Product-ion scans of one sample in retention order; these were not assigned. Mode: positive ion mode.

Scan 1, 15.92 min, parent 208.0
Mz 121.0 Int 24 | Mz 134.0 Int 23 | Mz 139.0 Int 28 | Mz 144.4 Int 30 | Mz 148.0 Int 22 | Mz 152.9 Int 35 | Mz 154.0 Int 23 | Mz 157.0 Int 27 | Mz 164.0 Int 25 | Mz 168.0 Int 31 | Mz 172.9 Int 29 | Mz 173.1 Int 28 | Mz 176.0 Int 25 | Mz 178.0 Int 21 | Mz 182.1 Int 24 | Mz 183.5 Int 22 | Mz 184.5 Int 23 | Mz 185.0 Int 100 | Mz 185.0 Int 25 | Mz 185.5 Int 24 | Mz 186.9 Int 21 | Mz 187.0 Int 20 | Mz 188.0 Int 24 | Mz 189.5 Int 22 | Mz 194.9 Int 22 | Mz 195.0 Int 23 | Mz 196.9 Int 21 | Mz 201.0 Int 25.

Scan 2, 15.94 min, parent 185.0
Mz 70.7 Int 16 | Mz 98.0 Int 18 | Mz 101.7 Int 16 | Mz 105.0 Int 16 | Mz 106.4 Int 15 | Mz 107.0 Int 27 | Mz 116.0 Int 17 | Mz 125.0 Int 35 | Mz 126.0 Int 19 | Mz 134.0 Int 100 | Mz 134.5 Int 15 | Mz 135.0 Int 17 | Mz 135.5 Int 16 | Mz 140.3 Int 16 | Mz 140.5 Int 20 | Mz 143.0 Int 45 | Mz 143.5 Int 17 | Mz 144.0 Int 18 | Mz 147.0 Int 16 | Mz 149.0 Int 16 | Mz 159.0 Int 15 | Mz 164.0 Int 24 | Mz 165.1 Int 17 | Mz 167.0 Int 27 | Mz 172.1 Int 16 | Mz 173.0 Int 32 | Mz 173.5 Int 15 | Mz 185.0 Int 28.

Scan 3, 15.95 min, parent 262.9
Mz 81.9 Int 25 | Mz 98.0 Int 31 | Mz 134.0 Int 37 | Mz 135.0 Int 27 | Mz 150.5 Int 35 | Mz 164.0 Int 26 | Mz 164.5 Int 32 | Mz 174.0 Int 35 | Mz 176.0 Int 26 | Mz 188.9 Int 33 | Mz 194.9 Int 26 | Mz 195.9 Int 32 | Mz 200.5 Int 28 | Mz 201.0 Int 24 | Mz 204.0 Int 25 | Mz 206.9 Int 23 | Mz 212.9 Int 30 | Mz 215.1 Int 27 | Mz 216.9 Int 48 | Mz 220.1 Int 29 | Mz 222.4 Int 25 | Mz 226.9 Int 23 | Mz 235.0 Int 23 | Mz 240.4 Int 24 | Mz 242.1 Int 28 | Mz 244.9 Int 100 | Mz 261.1 Int 48 | Mz 263.0 Int 36.

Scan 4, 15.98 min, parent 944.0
Mz 160.4 Int 5 | Mz 528.8 Int 21 | Mz 594.6 Int 14 | Mz 596.1 Int 21 | Mz 734.7 Int 6 | Mz 772.1 Int 14 | Mz 793.3 Int 14 | Mz 812.9 Int 11 | Mz 827.9 Int 14 | Mz 861.7 Int 14 | Mz 896.5 Int 20 | Mz 919.4 Int 11 | Mz 923.9 Int 9 | Mz 941.6 Int 8 | Mz 944.0 Int 100 | Mz 944.1 Int 24.

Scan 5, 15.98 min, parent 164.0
Mz 73.6 Int 19 | Mz 89.0 Int 24 | Mz 90.0 Int 25 | Mz 98.0 Int 37 | Mz 107.0 Int 26 | Mz 107.5 Int 19 | Mz 116.0 Int 60 | Mz 125.0 Int 54 | Mz 125.5 Int 20 | Mz 127.9 Int 19 | Mz 134.0 Int 100 | Mz 134.1 Int 20 | Mz 134.9 Int 21 | Mz 135.0 Int 24 | Mz 136.0 Int 22 | Mz 136.9 Int 36 | Mz 139.6 Int 20 | Mz 143.0 Int 62 | Mz 143.5 Int 22 | Mz 144.0 Int 24 | Mz 144.0 Int 18 | Mz 145.0 Int 23 | Mz 146.0 Int 19 | Mz 146.9 Int 20 | Mz 147.1 Int 27 | Mz 151.0 Int 22 | Mz 153.9 Int 18 | Mz 164.0 Int 25.

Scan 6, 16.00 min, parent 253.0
Mz 62.7 Int 8 | Mz 68.1 Int 7 | Mz 103.8 Int 6 | Mz 105.0 Int 6 | Mz 114.9 Int 6 | Mz 124.4 Int 6 | Mz 134.9 Int 6 | Mz 141.6 Int 8 | Mz 143.7 Int 7 | Mz 159.0 Int 7 | Mz 167.7 Int 7 | Mz 168.7 Int 6 | Mz 170.1 Int 6 | Mz 198.9 Int 34 | Mz 202.0 Int 6 | Mz 203.9 Int 8 | Mz 212.9 Int 6 | Mz 216.9 Int 47 | Mz 217.9 Int 9 | Mz 218.9 Int 8 | Mz 221.1 Int 6 | Mz 235.0 Int 100 | Mz 236.9 Int 16 | Mz 238.7 Int 6 | Mz 246.9 Int 6 | Mz 250.9 Int 6 | Mz 253.0 Int 17 | Mz 253.2 Int 6.

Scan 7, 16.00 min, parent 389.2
Mz 254.9 Int 27 | Mz 272.7 Int 33 | Mz 278.9 Int 30 | Mz 286.4 Int 26 | Mz 298.4 Int 31 | Mz 299.9 Int 27 | Mz 300.4 Int 32 | Mz 302.1 Int 29 | Mz 302.9 Int 22 | Mz 309.4 Int 22 | Mz 310.9 Int 22 | Mz 318.8 Int 27 | Mz 318.9 Int 22 | Mz 319.7 Int 27 | Mz 336.4 Int 35 | Mz 337.9 Int 30 | Mz 338.9 Int 33 | Mz 346.9 Int 24 | Mz 351.9 Int 23 | Mz 354.9 Int 32 | Mz 354.9 Int 24 | Mz 363.1 Int 23 | Mz 363.4 Int 30 | Mz 364.9 Int 25 | Mz 369.0 Int 22 | Mz 369.9 Int 24 | Mz 382.9 Int 29 | Mz 389.2 Int 100.

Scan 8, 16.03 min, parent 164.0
Mz 53.2 Int 22 | Mz 59.4 Int 26 | Mz 77.8 Int 19 | Mz 92.3 Int 14 | Mz 98.0 Int 53 | Mz 99.9 Int 23 | Mz 100.4 Int 21 | Mz 106.0 Int 21 | Mz 107.0 Int 28 | Mz 116.0 Int 22 | Mz 116.9 Int 19 | Mz 117.0 Int 23 | Mz 117.0 Int 15 | Mz 121.0 Int 18 | Mz 125.0 Int 100 | Mz 126.0 Int 21 | Mz 128.0 Int 23 | Mz 134.0 Int 24 | Mz 134.8 Int 23 | Mz 136.9 Int 33 | Mz 143.0 Int 53 | Mz 144.0 Int 21 | Mz 144.5 Int 30 | Mz 148.0 Int 18 | Mz 152.9 Int 15 | Mz 158.0 Int 22 | Mz 160.9 Int 11 | Mz 164.0 Int 29.

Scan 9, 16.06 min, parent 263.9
Mz 91.2 Int 24 | Mz 113.1 Int 24 | Mz 198.9 Int 19 | Mz 201.1 Int 23 | Mz 203.0 Int 20 | Mz 203.9 Int 18 | Mz 204.4 Int 20 | Mz 205.9 Int 16 | Mz 217.0 Int 20 | Mz 217.9 Int 24 | Mz 220.9 Int 17 | Mz 221.9 Int 23 | Mz 222.0 Int 17 | Mz 226.9 Int 17 | Mz 226.9 Int 19 | Mz 230.9 Int 27 | Mz 231.1 Int 19 | Mz 234.9 Int 31 | Mz 235.9 Int 20 | Mz 239.0 Int 18 | Mz 240.1 Int 18 | Mz 244.9 Int 100 | Mz 245.9 Int 20 | Mz 246.9 Int 19 | Mz 247.8 Int 18 | Mz 248.0 Int 17 | Mz 252.4 Int 26 | Mz 253.0 Int 20.

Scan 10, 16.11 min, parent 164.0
Mz 98.0 Int 34 | Mz 101.0 Int 5 | Mz 107.0 Int 29 | Mz 109.0 Int 35 | Mz 114.5 Int 31 | Mz 116.0 Int 41 | Mz 123.9 Int 29 | Mz 125.0 Int 75 | Mz 125.1 Int 9 | Mz 125.3 Int 11 | Mz 125.5 Int 28 | Mz 126.0 Int 34 | Mz 130.0 Int 22 | Mz 132.0 Int 37 | Mz 134.0 Int 100 | Mz 134.1 Int 9 | Mz 135.0 Int 37 | Mz 143.0 Int 39 | Mz 143.6 Int 16 | Mz 145.4 Int 10 | Mz 151.0 Int 32 | Mz 151.5 Int 36 | Mz 152.9 Int 33 | Mz 154.0 Int 5 | Mz 154.5 Int 24 | Mz 155.0 Int 31 | Mz 162.1 Int 20 | Mz 164.1 Int 17.

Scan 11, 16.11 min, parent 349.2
Mz 104.4 Int 7 | Mz 176.0 Int 10 | Mz 181.5 Int 9 | Mz 185.9 Int 9 | Mz 213.0 Int 7 | Mz 226.9 Int 7 | Mz 255.9 Int 8 | Mz 259.9 Int 7 | Mz 260.9 Int 11 | Mz 269.9 Int 7 | Mz 278.4 Int 8 | Mz 279.4 Int 8 | Mz 290.9 Int 9 | Mz 297.4 Int 7 | Mz 299.0 Int 9 | Mz 300.9 Int 9 | Mz 301.0 Int 8 | Mz 301.9 Int 7 | Mz 309.4 Int 9 | Mz 310.4 Int 9 | Mz 311.9 Int 8 | Mz 317.7 Int 7 | Mz 321.9 Int 7 | Mz 335.9 Int 13 | Mz 338.9 Int 8 | Mz 346.8 Int 7 | Mz 349.2 Int 100 | Mz 349.2 Int 7.

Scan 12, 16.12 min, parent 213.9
Mz 51.1 Int 26 | Mz 63.3 Int 23 | Mz 98.0 Int 22 | Mz 105.1 Int 26 | Mz 107.0 Int 27 | Mz 116.0 Int 38 | Mz 117.0 Int 24 | Mz 121.0 Int 21 | Mz 125.0 Int 100 | Mz 126.0 Int 22 | Mz 134.0 Int 93 | Mz 136.0 Int 21 | Mz 141.0 Int 20 | Mz 143.0 Int 53 | Mz 146.0 Int 22 | Mz 148.0 Int 28 | Mz 164.0 Int 21 | Mz 165.0 Int 25 | Mz 165.0 Int 24 | Mz 173.0 Int 21 | Mz 175.9 Int 24 | Mz 178.3 Int 22 | Mz 182.0 Int 20 | Mz 183.4 Int 42 | Mz 193.9 Int 22 | Mz 195.0 Int 21 | Mz 201.4 Int 21 | Mz 214.1 Int 21.

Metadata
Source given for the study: mouse
Mass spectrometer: maXis
Data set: Autism MIA mouse model 20140808
Keywords: proteomics
MassIVE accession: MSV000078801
